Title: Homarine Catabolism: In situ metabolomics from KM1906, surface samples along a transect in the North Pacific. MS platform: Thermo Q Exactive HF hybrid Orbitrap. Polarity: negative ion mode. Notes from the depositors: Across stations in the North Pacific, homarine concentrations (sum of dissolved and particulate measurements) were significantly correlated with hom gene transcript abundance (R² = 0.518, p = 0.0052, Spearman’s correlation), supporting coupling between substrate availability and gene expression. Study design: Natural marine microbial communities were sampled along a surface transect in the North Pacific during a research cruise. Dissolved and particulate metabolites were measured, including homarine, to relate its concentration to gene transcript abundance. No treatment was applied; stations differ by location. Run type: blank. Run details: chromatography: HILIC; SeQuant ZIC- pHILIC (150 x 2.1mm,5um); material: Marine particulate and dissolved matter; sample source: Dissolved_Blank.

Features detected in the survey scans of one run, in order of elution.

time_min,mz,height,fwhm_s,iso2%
14.98,514.836,6.5e4,9,-
15.00,158.016,5.8e4,6,-
15.00,123.807,4.9e4,56,-
15.01,172.062,7.2e4,14,-
15.01,123.762,4.5e4,17,-
15.01,277.932,4.5e4,7,-
15.03,146.024,5.2e4,15,-
15.03,270.926,4.9e4,8,-
15.04,211.912,1.8e5,6,-
15.04,66.009,1.5e5,5,-
15.04,212.240,1.1e5,7,-
15.04,380.906,5.2e4,12,-
15.06,380.863,7.7e4,42,-
15.07,262.908,8.3e4,14,-
15.07,294.904,7.2e4,34,-
15.07,338.896,5.4e4,19,-
15.07,94.992,5.0e4,11,-
15.07,197.957,4.5e4,11,-
15.09,136.051,2.5e5,17,-
15.09,189.078,1.4e5,11,-
15.09,100.039,8.9e4,12,-
15.09,113.035,6.9e4,8,-
15.09,84.019,6.0e4,9,-
15.09,152.046,6.0e4,19,-
15.09,94.029,5.1e4,20,-
15.09,201.078,4.2e4,8,-
15.09,110.043,3.9e4,11,-
15.11,350.861,7.4e4,41,-
15.11,126.904,7.4e4,18,-
15.11,146.097,4.4e4,6,-
15.12,196.903,9.8e4,25,-
15.12,144.056,7.9e4,13,-
15.12,161.046,6.0e4,10,-
15.14,192.911,1.1e5,35,-
15.14,160.051,6.3e4,18,-
15.14,359.880,5.4e4,9,-
15.14,150.937,4.3e4,8,-
15.15,211.912,3.0e5,5,-
15.15,398.873,1.0e5,72,-
15.15,360.889,5.9e4,33,-
15.15,180.958,4.2e4,9,-
15.15,158.016,3.2e4,6,-
15.17,122.035,1.5e5,9,-
15.17,198.078,9.4e4,11,-
15.17,90.009,7.7e4,14,-
15.17,173.083,7.5e4,6,-
15.17,187.062,7.4e4,18,-
15.17,146.072,7.2e4,11,-
15.17,150.030,5.4e4,8,-
15.17,540.833,4.2e4,8,-
15.19,195.992,1.2e5,23,-
15.19,61.009,5.2e4,6,-
15.20,165.040,5.0e4,5,-
15.22,420.855,7.5e4,11,-
15.22,78.966,6.9e4,11,-
15.22,173.046,6.7e4,15,-
15.22,78.958,5.8e4,40,-
15.25,274.881,6.6e4,4,-
15.25,440.873,4.2e4,11,-
15.26,92.049,2.8e5,63,-
15.26,61.001,2.6e5,6,-
15.26,211.278,1.4e5,18,-
15.26,93.019,9.3e4,11,-
15.26,112.998,8.6e4,23,-
15.26,414.876,7.9e4,67,-
15.26,115.003,5.2e4,27,-
15.26,228.050,4.9e4,8,-
15.28,210.059,2.7e5,23,-
15.28,273.883,1.3e5,24,-
15.28,118.926,7.6e4,106,-
15.28,146.097,5.1e4,7,-
15.29,99.925,7.0e4,42,-
15.29,238.870,5.1e4,12,-
15.31,117.018,1.0e5,24,-
15.31,99.019,9.4e4,29,-
15.31,184.967,7.2e4,44,-
15.31,113.023,4.8e4,16,-
15.33,259.921,6.8e4,31,-
15.33,183.102,5.0e4,6,-
15.34,199.170,9.1e4,54,-
15.34,240.871,9.0e4,18,-
15.34,72.992,4.4e4,8,-
15.36,117.928,2.2e5,34,-
15.36,114.019,6.8e4,42,-
15.36,380.906,5.6e4,5,-
15.37,131.035,2.5e5,6,-
15.37,212.235,2.2e5,20,-
15.37,133.051,1.9e5,11,-
15.37,159.067,1.9e5,10,-
15.37,157.051,1.5e5,11,-
15.37,90.009,1.3e5,8,-
15.37,149.046,9.3e4,25,-
15.37,116.024,8.6e4,14,-
15.37,88.987,7.2e4,9,-
15.37,166.061,6.3e4,9,-
15.37,191.057,6.2e4,7,-
15.37,133.040,5.0e4,7,-
15.37,146.035,4.7e4,7,-
15.39,82.029,3.0e5,5,-
15.39,148.051,3.0e5,6,-
15.39,122.035,2.8e5,6,-
15.39,134.035,2.5e5,6,-
15.39,120.056,2.4e5,13,-
15.39,163.062,2.3e5,12,-
15.39,81.045,2.3e5,7,-
15.39,107.024,2.3e5,6,-
15.39,150.066,2.0e5,6,-
15.39,95.024,1.9e5,6,-
15.39,123.055,1.8e5,13,-
15.39,86.024,1.7e5,6,-
15.39,171.067,1.7e5,10,-
15.39,111.055,1.7e5,5,-
15.39,65.997,1.4e5,33,-
15.39,97.040,1.3e5,26,-
15.39,186.078,1.3e5,7,-
15.39,175.062,1.2e5,10,-
15.39,162.067,1.2e5,13,-
15.39,177.078,1.2e5,5,-
15.39,147.067,1.2e5,11,-
15.39,108.019,1.1e5,13,-
15.39,125.035,1.0e5,18,-
15.39,77.968,9.0e4,11,-
15.39,93.019,8.1e4,4,-
15.39,187.062,7.4e4,7,-
15.39,173.083,7.3e4,12,-
15.39,283.629,6.5e4,43,-
15.39,127.050,6.5e4,10,-
15.39,135.035,5.2e4,13,-
15.39,150.937,5.0e4,15,-
15.40,211.912,2.9e5,14,-
15.40,66.009,2.5e5,9,-
15.40,110.035,2.0e5,5,-
15.40,105.045,2.0e5,18,-
15.40,82.040,1.9e5,6,-
15.40,124.051,1.6e5,11,-
15.40,138.066,1.5e5,20,-
15.40,93.008,1.2e5,23,-
15.40,69.008,1.1e5,8,-
15.40,202.073,9.5e4,10,-
15.40,152.046,8.9e4,18,-
15.40,172.062,8.3e4,11,-
15.40,146.072,7.2e4,10,-
15.40,61.970,7.1e4,12,-
15.40,119.024,6.9e4,31,-
15.40,198.078,6.8e4,16,-
15.40,173.046,6.8e4,7,-
15.40,96.056,6.2e4,23,-
15.40,160.051,6.2e4,6,-
15.40,94.029,6.0e4,16,-
15.40,164.046,5.3e4,23,-
15.40,123.019,5.3e4,10,-
15.40,123.829,4.0e4,9,-
15.40,110.024,3.7e4,8,-
15.42,235.121,5.5e4,7,-
15.42,155.909,4.5e4,7,-
15.44,212.133,1.2e5,9,-
15.44,337.898,8.2e4,44,-
15.44,458.840,6.3e4,40,-
15.44,135.056,5.9e4,9,-
15.44,165.040,5.4e4,17,-
15.45,299.913,8.0e4,45,-
15.45,172.007,6.4e4,15,-
15.45,184.967,6.2e4,13,-
15.47,130.040,2.2e5,9,-
15.47,63.961,6.3e4,24,-
15.48,436.858,1.1e5,69,-
15.48,420.855,8.9e4,6,-
15.48,137.035,7.9e4,61,-
15.48,302.928,4.4e4,5,-
15.50,212.131,1.3e5,84,-
15.50,103.998,6.0e4,4,-
15.53,297.918,8.4e4,53,-
15.55,358.881,1.7e5,171,-
15.55,275.935,4.6e4,7,-
15.56,88.987,6.1e4,16,-
15.58,215.083,5.5e4,6,-
15.59,157.011,1.2e5,34,-
15.59,117.091,7.3e4,168,-
15.59,158.016,4.9e4,11,-
15.59,540.833,4.5e4,9,-
15.59,123.828,3.1e4,8,-
15.61,61.115,1.7e5,13,-
15.61,186.078,9.6e4,33,-
15.61,149.046,7.7e4,11,-
15.61,72.008,7.1e4,16,-
15.62,170.027,5.6e4,7,-
15.62,123.804,4.6e4,18,-
15.64,298.914,2.9e5,185,-
15.67,518.850,4.3e4,9,-
15.67,359.880,4.1e4,8,-
15.67,264.943,3.8e4,13,-
15.69,117.928,2.0e5,11,-
15.69,66.009,9.7e4,6,-
15.69,61.036,6.1e4,17,-
15.70,237.124,8.7e4,43,-
15.70,380.863,6.1e4,41,-
15.70,319.900,3.8e4,8,-
15.72,227.057,1.7e5,7,-
15.72,165.040,4.5e4,9,-
15.73,198.954,2.7e5,136,-
